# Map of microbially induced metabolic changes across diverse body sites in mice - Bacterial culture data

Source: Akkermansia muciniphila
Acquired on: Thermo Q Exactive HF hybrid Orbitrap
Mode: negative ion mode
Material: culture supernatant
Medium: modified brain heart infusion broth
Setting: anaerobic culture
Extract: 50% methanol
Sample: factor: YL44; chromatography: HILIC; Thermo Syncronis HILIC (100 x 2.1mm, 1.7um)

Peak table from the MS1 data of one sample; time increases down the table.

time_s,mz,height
428,429.216,8.2e3
428,299.991,8.1e3
429,293.973,3.8e4
429,112.995,1.2e4
429,497.934,8.6e3
429,260.056,8.0e3
430,400.086,2.1e4
430,248.079,8.9e3
430,497.165,7.0e3
430,318.148,1.1e4
430,325.183,7.2e3
432,399.090,1.5e4
432,112.995,1.4e4
432,364.186,1.3e4
432,112.978,1.2e4
432,239.103,1.1e4
432,144.943,3.4e4
432,260.915,2.0e4
432,182.873,1.5e4
432,112.977,1.5e4
432,112.993,1.1e4
433,112.963,6.6e4
433,192.928,4.8e4
433,352.085,3.8e4
435,261.123,1.6e4
435,419.028,6.3e3
435,188.932,6.0e4
435,113.007,4.9e4
435,351.041,2.2e4
435,414.064,1.9e4
435,402.116,1.5e4
435,400.094,7.5e3
435,185.056,7.3e3
436,112.963,3.8e4
436,316.186,2.6e4
436,498.015,9.4e3
436,305.035,6.9e3
436,392.181,6.4e3
437,113.008,4.9e4
437,521.184,2.0e4
